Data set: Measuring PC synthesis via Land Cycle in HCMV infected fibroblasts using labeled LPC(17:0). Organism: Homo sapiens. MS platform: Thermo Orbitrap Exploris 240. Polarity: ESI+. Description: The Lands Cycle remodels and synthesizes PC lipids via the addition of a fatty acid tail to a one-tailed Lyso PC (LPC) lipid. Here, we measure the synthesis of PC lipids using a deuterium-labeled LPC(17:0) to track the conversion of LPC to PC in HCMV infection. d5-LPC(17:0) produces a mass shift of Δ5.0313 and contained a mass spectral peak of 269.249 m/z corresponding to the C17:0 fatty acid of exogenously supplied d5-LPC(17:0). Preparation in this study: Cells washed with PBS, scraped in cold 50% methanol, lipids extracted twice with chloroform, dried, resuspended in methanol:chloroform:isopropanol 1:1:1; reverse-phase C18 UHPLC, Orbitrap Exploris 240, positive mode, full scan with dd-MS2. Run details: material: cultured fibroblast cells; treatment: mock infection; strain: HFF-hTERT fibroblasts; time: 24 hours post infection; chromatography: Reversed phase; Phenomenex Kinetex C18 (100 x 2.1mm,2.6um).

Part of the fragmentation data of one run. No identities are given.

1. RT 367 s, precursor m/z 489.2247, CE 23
92.9673 : 2; 139.8298 : 2; 228.9644 : 6; 321.1248 : 3; 356.8462 : 2; 377.1874 : 62; 418.9965 : 2; 433.2112 : 2; 433.2500 : 77; 489.2254 : 100

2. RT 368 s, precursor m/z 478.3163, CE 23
59.0163 : 32; 70.9064 : 34; 93.0039 : 37; 104.9304 : 36; 228.9661 : 100

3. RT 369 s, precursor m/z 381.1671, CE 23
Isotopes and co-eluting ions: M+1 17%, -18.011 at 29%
51.9636 : 2; 53.0131 : 2; 104.0723 : 2; 228.9662 : 5; 381.1671 : 100

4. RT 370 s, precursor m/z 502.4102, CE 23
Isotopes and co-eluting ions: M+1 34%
137.0050 : 40; 143.1157 : 34; 202.0889 : 72; 228.9686 : 71; 281.0518 : 42; 293.2737 : 37; 299.0621 : 100; 393.3962 : 33; 415.0362 : 65

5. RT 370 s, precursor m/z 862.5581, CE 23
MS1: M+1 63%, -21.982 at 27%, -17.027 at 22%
148.9934 : 30; 184.0739 : 100; 202.0889 : 57; 207.9986 : 34; 245.2701 : 35; 280.2218 : 32; 728.1025 : 34; 779.2211 : 32; 862.5538 : 40

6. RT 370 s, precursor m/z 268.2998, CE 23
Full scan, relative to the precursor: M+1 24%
70.9723 : 1; 202.0656 : 2; 268.2997 : 100

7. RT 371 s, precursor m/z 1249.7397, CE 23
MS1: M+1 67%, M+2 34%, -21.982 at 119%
884.6019 : 1; 1249.7379 : 100

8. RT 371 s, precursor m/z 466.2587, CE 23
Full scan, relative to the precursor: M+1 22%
52.9841 : 46; 52.9858 : 47; 53.0818 : 48; 65.9485 : 50; 144.0053 : 48; 158.2076 : 45; 218.1532 : 48; 228.9613 : 100; 228.9736 : 60; 339.3716 : 46

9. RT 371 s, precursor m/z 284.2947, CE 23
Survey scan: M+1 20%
284.2943 : 100

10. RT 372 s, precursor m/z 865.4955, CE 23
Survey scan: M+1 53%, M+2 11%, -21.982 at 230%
228.9689 : 1; 509.2035 : 1; 527.2144 : 1; 865.4948 : 100

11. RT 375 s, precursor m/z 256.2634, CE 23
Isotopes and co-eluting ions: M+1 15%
202.0778 : 1; 256.2633 : 100

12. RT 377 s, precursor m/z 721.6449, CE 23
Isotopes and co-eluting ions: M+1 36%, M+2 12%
184.0732 : 28; 185.0768 : 1; 228.9625 : 1; 331.8420 : 1; 380.3149 : 2; 439.3877 : 1; 467.3608 : 3; 586.6944 : 1; 703.5745 : 1; 721.6437 : 100

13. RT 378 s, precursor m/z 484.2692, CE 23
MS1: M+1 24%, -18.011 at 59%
97.1355 : 6; 202.0889 : 12; 228.9466 : 6; 228.9632 : 7; 327.2039 : 7; 399.1789 : 7; 412.3918 : 6; 474.4592 : 6; 484.2746 : 100

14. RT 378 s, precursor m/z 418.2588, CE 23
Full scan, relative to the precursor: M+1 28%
144.8400 : 61; 164.0939 : 58; 170.9071 : 42; 228.9719 : 100; 229.8477 : 48; 340.1541 : 57; 412.1506 : 46

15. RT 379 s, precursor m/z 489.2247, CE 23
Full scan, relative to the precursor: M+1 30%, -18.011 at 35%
74.0964 : 2; 104.9914 : 2; 228.9703 : 3; 281.9501 : 1; 367.4211 : 2; 377.1871 : 10; 400.9858 : 3; 433.2500 : 12; 471.4044 : 2; 489.2249 : 100

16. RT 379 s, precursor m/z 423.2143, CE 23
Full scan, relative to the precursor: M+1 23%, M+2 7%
176.9911 : 2; 206.2148 : 2; 232.7599 : 2; 423.2139 : 100

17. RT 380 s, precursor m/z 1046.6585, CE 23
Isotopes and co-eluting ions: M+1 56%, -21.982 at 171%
884.6027 : 1; 1046.6580 : 100

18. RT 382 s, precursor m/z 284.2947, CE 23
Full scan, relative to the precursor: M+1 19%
284.2945 : 100

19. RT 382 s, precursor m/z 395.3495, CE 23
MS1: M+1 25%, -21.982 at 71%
57.9069 : 1; 141.8227 : 1; 171.9909 : 1; 228.9609 : 2; 253.7663 : 1; 267.2588 : 1; 344.1469 : 1; 395.3493 : 100

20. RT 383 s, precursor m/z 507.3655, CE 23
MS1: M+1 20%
62.0472 : 1; 202.0657 : 2; 228.9700 : 1; 340.9184 : 1; 369.8067 : 1; 412.4192 : 1; 507.3651 : 100

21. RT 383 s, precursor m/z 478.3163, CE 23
53.0715 : 52; 111.0994 : 51; 147.1384 : 45; 161.8081 : 43; 174.1996 : 51; 228.9587 : 100; 228.9727 : 100; 440.4987 : 49

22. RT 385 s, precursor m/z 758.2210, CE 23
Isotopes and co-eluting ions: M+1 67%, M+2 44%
184.0735 : 34; 239.0955 : 18; 281.0508 : 47; 299.0616 : 100; 341.0186 : 19; 355.0703 : 41; 359.0287 : 33; 415.0373 : 46; 429.0886 : 64; 503.1082 : 67

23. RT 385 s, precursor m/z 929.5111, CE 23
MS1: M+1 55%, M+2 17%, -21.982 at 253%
228.9725 : 1; 286.9902 : 19; 625.2686 : 1; 929.5108 : 100

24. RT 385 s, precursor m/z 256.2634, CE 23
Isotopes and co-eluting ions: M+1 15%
256.2631 : 100

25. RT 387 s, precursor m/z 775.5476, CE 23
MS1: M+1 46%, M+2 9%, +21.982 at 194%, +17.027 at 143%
88.9781 : 6; 184.0733 : 100; 185.0772 : 13; 228.9633 : 17; 272.6995 : 5; 311.0490 : 6; 339.2890 : 26; 436.1206 : 5; 592.4368 : 6; 662.5060 : 6

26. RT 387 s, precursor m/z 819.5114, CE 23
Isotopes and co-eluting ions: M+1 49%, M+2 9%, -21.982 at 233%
184.0737 : 1; 463.2200 : 1; 481.2299 : 1; 819.5106 : 100

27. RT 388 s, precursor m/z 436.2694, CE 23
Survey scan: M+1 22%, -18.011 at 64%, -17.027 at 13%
83.8825 : 48; 121.8639 : 47; 128.9217 : 50; 228.9623 : 100; 228.9759 : 50; 364.9974 : 57

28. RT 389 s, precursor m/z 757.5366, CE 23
202.0778 : 52; 207.9983 : 29; 239.0949 : 17; 281.0516 : 35; 299.0617 : 100; 355.0697 : 45; 359.0286 : 18; 415.0367 : 37; 429.0885 : 65; 503.1069 : 62

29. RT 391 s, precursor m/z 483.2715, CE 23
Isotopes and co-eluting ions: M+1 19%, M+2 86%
198.1984 : 80; 274.2856 : 100; 282.2973 : 93; 368.8577 : 83

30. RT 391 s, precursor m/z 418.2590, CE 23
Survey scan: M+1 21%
85.0364 : 14; 140.1006 : 12; 168.1755 : 12; 202.0780 : 100; 203.0825 : 19; 228.9657 : 26; 238.9556 : 11; 256.8734 : 12; 342.8499 : 12; 394.9467 : 11

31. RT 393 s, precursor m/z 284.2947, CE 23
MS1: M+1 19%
284.2944 : 100

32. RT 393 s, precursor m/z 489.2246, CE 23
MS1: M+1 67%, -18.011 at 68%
85.9730 : 2; 121.0996 : 2; 171.9069 : 2; 228.9628 : 3; 377.1883 : 5; 400.9845 : 2; 418.9959 : 2; 433.2483 : 6; 471.4048 : 3; 489.2250 : 100

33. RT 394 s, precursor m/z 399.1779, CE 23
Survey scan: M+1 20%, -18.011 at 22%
65.9208 : 1; 81.0698 : 1; 116.1071 : 1; 122.9464 : 1; 127.1118 : 1; 134.1176 : 1; 228.9645 : 1; 380.3529 : 1; 381.3551 : 1; 399.1776 : 100

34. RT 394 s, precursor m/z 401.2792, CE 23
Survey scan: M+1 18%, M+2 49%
67.8840 : 31; 104.9394 : 32; 109.1334 : 31; 228.9647 : 100; 386.3885 : 35

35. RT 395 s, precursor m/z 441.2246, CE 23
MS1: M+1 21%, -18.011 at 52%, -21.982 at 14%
63.0706 : 1; 70.9995 : 1; 228.9647 : 2; 238.7252 : 1; 421.7596 : 1; 441.2244 : 100

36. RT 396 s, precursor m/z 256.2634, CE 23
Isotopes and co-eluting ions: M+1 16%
256.2632 : 100

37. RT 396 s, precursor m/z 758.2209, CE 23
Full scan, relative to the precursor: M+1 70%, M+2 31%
184.0733 : 23; 221.0842 : 19; 281.0511 : 53; 299.0616 : 100; 355.0699 : 46; 359.0283 : 31; 415.0363 : 47; 429.0880 : 61; 503.1069 : 50; 617.4535 : 20

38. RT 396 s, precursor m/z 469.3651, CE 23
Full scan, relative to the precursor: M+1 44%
76.9587 : 3; 101.8688 : 3; 114.9360 : 3; 210.2168 : 3; 228.9653 : 5; 251.9760 : 3; 286.0228 : 3; 363.3679 : 4; 393.9956 : 3; 469.3653 : 100

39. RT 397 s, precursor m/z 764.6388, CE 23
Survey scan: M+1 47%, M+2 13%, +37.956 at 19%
184.0733 : 3; 482.3824 : 1; 500.3944 : 5; 623.5010 : 1; 764.6382 : 100

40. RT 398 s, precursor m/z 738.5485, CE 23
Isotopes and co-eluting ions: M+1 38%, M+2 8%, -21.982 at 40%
94.8636 : 1; 176.0086 : 1; 184.0733 : 5; 228.9634 : 1; 555.4372 : 2; 597.4805 : 1; 618.8051 : 1; 679.4318 : 2; 738.5484 : 100

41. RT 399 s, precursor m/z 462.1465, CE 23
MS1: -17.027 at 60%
146.8487 : 46; 182.1127 : 48; 192.9267 : 48; 194.1231 : 44; 228.9613 : 100; 239.2132 : 50

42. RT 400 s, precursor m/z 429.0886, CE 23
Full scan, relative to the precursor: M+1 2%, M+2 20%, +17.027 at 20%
73.0468 : 16; 91.0574 : 8; 149.0449 : 8; 150.0436 : 3; 167.0555 : 6; 341.0178 : 11; 342.0181 : 37; 359.0284 : 32; 360.0287 : 100; 361.0257 : 3

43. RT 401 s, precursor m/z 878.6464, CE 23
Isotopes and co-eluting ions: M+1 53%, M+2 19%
104.1069 : 58; 184.0733 : 41; 228.9666 : 3; 254.1147 : 2; 302.1361 : 100; 760.4997 : 2; 760.5842 : 32; 791.4574 : 4; 793.4985 : 4; 878.6460 : 76

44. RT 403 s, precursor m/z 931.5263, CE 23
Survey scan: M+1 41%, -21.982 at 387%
286.9901 : 20; 647.2563 : 1; 931.5260 : 100

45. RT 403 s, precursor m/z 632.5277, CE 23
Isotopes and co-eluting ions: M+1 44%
102.1277 : 100; 105.0007 : 29; 106.8995 : 19; 228.9652 : 27; 421.9359 : 21; 531.4072 : 57; 573.7121 : 23

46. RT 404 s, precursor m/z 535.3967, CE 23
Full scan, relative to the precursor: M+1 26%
369.2985 : 1; 535.3959 : 100

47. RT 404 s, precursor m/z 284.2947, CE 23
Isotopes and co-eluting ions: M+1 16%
284.2944 : 100

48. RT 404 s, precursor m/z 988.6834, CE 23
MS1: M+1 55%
228.9632 : 6; 341.3043 : 12; 627.5338 : 100; 628.5393 : 7; 725.5537 : 4; 931.5267 : 40; 950.5696 : 2; 957.5258 : 4; 970.5386 : 3; 971.5443 : 4

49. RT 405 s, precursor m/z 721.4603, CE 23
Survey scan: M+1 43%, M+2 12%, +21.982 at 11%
104.1069 : 2; 160.0425 : 3; 184.0732 : 100; 185.0771 : 3; 228.9585 : 1; 228.9707 : 1; 309.1271 : 4; 353.1168 : 5; 369.3515 : 16; 721.4642 : 2

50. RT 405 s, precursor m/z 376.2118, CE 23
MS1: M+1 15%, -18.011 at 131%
59.0800 : 37; 84.0196 : 38; 85.0292 : 42; 165.1134 : 38; 228.9647 : 100

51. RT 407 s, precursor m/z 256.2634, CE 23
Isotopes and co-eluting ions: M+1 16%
256.2633 : 100

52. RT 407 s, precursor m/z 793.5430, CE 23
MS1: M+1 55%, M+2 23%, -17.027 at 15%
86.0964 : 3; 184.0732 : 12; 185.0773 : 2; 542.4900 : 5; 666.4821 : 52; 667.4865 : 1; 725.5553 : 100; 726.5596 : 3; 793.5394 : 6

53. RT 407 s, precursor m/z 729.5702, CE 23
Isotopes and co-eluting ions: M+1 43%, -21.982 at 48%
184.0732 : 57; 185.0770 : 3; 210.0696 : 3; 546.5060 : 2; 670.4962 : 4; 711.5599 : 100; 712.5638 : 2; 729.5691 : 6

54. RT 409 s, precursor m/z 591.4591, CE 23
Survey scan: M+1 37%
591.4584 : 100

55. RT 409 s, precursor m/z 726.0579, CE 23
86.0964 : 9; 146.9817 : 2; 542.4904 : 28; 543.4935 : 8; 666.4823 : 100; 667.4859 : 37

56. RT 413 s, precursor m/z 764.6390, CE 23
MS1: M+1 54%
102.1278 : 2; 184.0733 : 9; 337.2750 : 1; 500.3933 : 5; 577.5196 : 2; 578.5225 : 3; 579.5249 : 13; 623.5013 : 8; 624.5064 : 1; 764.6382 : 100

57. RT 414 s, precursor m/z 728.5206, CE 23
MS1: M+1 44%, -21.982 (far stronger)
86.0965 : 9; 146.9818 : 20; 184.0733 : 45; 523.4712 : 10; 545.4540 : 34; 668.4891 : 8; 669.4405 : 65; 710.5630 : 16; 711.5609 : 3; 728.5149 : 100

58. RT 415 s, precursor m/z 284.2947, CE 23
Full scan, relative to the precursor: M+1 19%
284.2945 : 100

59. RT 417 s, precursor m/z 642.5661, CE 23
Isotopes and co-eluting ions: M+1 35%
128.1056 : 53; 135.0804 : 96; 191.1065 : 100; 202.0658 : 98; 228.9592 : 93; 228.9729 : 82; 251.8889 : 53; 325.1792 : 56; 509.7753 : 57; 624.6699 : 69

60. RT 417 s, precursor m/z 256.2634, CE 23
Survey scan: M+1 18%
256.2632 : 100

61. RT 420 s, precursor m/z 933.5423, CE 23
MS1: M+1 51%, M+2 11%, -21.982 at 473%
286.9902 : 19; 629.5499 : 1; 630.5535 : 1; 649.2701 : 1; 933.5422 : 100

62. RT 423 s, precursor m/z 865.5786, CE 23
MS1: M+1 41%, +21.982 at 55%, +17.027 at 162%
184.0736 : 39; 237.0794 : 16; 300.9999 : 16; 355.0701 : 27; 356.0708 : 18; 450.2990 : 16; 478.3289 : 17; 497.3613 : 18; 605.5496 : 100; 680.5680 : 26

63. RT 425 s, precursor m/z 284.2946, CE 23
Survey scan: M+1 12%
228.9680 : 1; 284.2944 : 100

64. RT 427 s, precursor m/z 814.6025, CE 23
184.0735 : 2; 339.2894 : 9; 341.3049 : 2; 363.2883 : 2; 376.2850 : 2; 603.5344 : 5; 629.5491 : 100; 630.5524 : 4; 754.5341 : 4; 756.5403 : 1

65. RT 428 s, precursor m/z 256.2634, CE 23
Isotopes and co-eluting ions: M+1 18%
256.2631 : 100

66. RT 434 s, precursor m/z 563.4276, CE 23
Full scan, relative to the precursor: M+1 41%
397.3305 : 1; 563.4271 : 100

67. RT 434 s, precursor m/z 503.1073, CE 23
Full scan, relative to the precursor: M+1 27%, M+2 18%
149.0448 : 41; 167.0554 : 25; 221.0844 : 11; 239.0949 : 13; 281.0508 : 36; 299.0615 : 100; 344.9763 : 16; 359.0284 : 25; 415.0364 : 82; 503.1073 : 18

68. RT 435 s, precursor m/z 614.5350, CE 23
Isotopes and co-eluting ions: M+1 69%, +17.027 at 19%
133.9722 : 45; 228.9631 : 100; 307.2628 : 58; 359.0683 : 61; 393.4749 : 47; 402.1098 : 47; 415.2513 : 56; 526.4248 : 46; 552.6658 : 49; 614.5261 : 61

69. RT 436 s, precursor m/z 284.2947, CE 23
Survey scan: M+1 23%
284.2944 : 100

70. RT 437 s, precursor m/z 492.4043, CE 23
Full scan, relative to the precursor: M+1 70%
64.9704 : 32; 135.0805 : 46; 209.1171 : 66; 228.9681 : 100; 254.8094 : 38; 420.8596 : 43

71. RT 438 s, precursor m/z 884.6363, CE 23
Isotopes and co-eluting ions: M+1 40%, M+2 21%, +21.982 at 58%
184.0734 : 39; 361.2747 : 24; 387.2896 : 7; 390.2772 : 6; 572.3335 : 16; 754.5332 : 8; 797.5048 : 100; 798.5117 : 12; 816.4998 : 17; 838.5424 : 5

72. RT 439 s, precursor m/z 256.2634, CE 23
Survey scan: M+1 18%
256.2632 : 100

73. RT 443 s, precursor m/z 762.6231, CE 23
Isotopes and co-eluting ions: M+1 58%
100.1120 : 1; 179.9821 : 1; 184.0733 : 3; 185.0770 : 1; 186.0775 : 1; 498.3785 : 4; 500.3943 : 1; 577.5182 : 2; 719.4360 : 1; 762.6223 : 100

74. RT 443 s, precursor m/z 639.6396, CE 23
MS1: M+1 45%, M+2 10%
85.0959 : 35; 170.8278 : 38; 228.9621 : 100; 283.7091 : 34; 378.2697 : 39; 413.2532 : 38; 626.1179 : 35; 629.6002 : 36

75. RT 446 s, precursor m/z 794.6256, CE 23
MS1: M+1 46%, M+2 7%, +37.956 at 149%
86.0964 : 3; 146.9817 : 4; 184.0731 : 100; 185.0768 : 4; 589.5185 : 2; 611.4999 : 13; 653.5389 : 3; 735.4917 : 19; 736.4966 : 2; 794.6287 : 14

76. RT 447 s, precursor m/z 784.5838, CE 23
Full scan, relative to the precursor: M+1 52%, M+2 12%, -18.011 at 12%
184.0733 : 100; 784.5834 : 23

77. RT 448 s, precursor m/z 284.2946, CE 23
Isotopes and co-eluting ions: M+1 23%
284.2943 : 100

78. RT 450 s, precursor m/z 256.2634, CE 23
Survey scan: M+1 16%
228.9655 : 1; 256.2632 : 100

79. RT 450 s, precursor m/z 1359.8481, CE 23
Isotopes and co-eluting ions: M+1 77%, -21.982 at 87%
782.5641 : 1; 1359.8486 : 100

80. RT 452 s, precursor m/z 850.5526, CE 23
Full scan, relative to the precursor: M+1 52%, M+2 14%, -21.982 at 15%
146.9817 : 2; 207.9978 : 1; 577.5188 : 1; 599.5002 : 7; 723.4922 : 29; 724.4948 : 1; 782.5654 : 100; 783.5687 : 5

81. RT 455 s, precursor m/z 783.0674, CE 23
86.0964 : 13; 146.9818 : 28; 184.0734 : 39; 185.0763 : 2; 577.5186 : 13; 578.5229 : 3; 599.5005 : 62; 600.5040 : 19; 723.4925 : 100; 724.4956 : 38

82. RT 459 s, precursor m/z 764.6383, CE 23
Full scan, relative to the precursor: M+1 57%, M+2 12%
102.1276 : 1; 184.0732 : 4; 185.0769 : 1; 186.0775 : 2; 387.2895 : 1; 482.3843 : 1; 500.3942 : 5; 764.6381 : 100

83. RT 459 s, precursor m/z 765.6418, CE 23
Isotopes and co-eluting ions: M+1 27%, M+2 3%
184.0732 : 6; 500.3945 : 2; 501.3974 : 3; 765.6412 : 100

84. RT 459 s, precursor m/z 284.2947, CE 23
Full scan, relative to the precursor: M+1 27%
284.2944 : 100

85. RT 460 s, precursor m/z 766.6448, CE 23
164.0081 : 3; 184.0732 : 100; 501.3973 : 2; 502.4019 : 2; 526.3296 : 1; 625.5159 : 4; 707.4965 : 2; 723.4921 : 3; 766.6459 : 99

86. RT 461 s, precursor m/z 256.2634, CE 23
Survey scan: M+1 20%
256.2632 : 100

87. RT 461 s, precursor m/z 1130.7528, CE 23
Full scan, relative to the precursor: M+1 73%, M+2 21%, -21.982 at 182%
968.6973 : 1; 1130.7522 : 100

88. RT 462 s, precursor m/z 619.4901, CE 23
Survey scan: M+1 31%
619.4894 : 100

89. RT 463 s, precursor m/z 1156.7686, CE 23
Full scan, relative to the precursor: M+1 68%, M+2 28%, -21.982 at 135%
1156.7681 : 100

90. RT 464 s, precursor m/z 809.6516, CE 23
86.0964 : 4; 146.9818 : 5; 184.0732 : 100; 185.0771 : 2; 604.5373 : 2; 625.5170 : 2; 626.5192 : 15; 749.5070 : 2; 750.5112 : 26

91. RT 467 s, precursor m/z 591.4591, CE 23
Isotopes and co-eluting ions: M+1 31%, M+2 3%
591.4583 : 100

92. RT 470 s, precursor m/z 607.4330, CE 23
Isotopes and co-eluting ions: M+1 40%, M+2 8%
228.9603 : 9; 248.2507 : 7; 304.9947 : 6; 375.2575 : 6; 429.5034 : 6; 439.2034 : 7; 495.2654 : 59; 537.3140 : 14; 551.3281 : 100; 607.4381 : 84

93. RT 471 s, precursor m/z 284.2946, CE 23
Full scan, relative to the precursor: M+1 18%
284.2944 : 100

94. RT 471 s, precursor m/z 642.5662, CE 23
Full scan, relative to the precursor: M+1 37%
74.0600 : 63; 102.1278 : 37; 135.0807 : 63; 191.1064 : 73; 202.0658 : 49; 228.9637 : 100; 238.1672 : 34; 402.9480 : 35; 475.2503 : 50; 642.5736 : 65

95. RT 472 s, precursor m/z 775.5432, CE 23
164.0083 : 3; 184.0731 : 100; 185.0768 : 11; 634.5256 : 2; 731.4981 : 1; 732.5006 : 11; 775.5369 : 9

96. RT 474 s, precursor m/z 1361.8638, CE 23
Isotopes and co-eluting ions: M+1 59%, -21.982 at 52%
1361.8639 : 100

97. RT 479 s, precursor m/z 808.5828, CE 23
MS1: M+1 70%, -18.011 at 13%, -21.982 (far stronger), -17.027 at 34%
86.0964 : 9; 146.9818 : 11; 184.0733 : 100; 603.5339 : 6; 625.5115 : 37; 625.5714 : 7; 748.5585 : 3; 749.5012 : 56; 749.5618 : 10; 808.5744 : 100

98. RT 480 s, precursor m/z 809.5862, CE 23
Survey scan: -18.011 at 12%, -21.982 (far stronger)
86.0964 : 8; 146.9817 : 14; 184.0732 : 100; 185.0769 : 6; 626.5190 : 18; 627.5312 : 22; 750.5049 : 27; 750.5706 : 5; 751.5226 : 36; 809.5783 : 51

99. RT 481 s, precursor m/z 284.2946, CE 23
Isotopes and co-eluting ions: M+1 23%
284.2945 : 100

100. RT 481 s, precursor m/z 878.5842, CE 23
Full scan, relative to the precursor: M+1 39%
146.9817 : 2; 605.5485 : 1; 627.5313 : 7; 751.5226 : 28; 752.5270 : 1; 810.5963 : 100; 811.5994 : 3
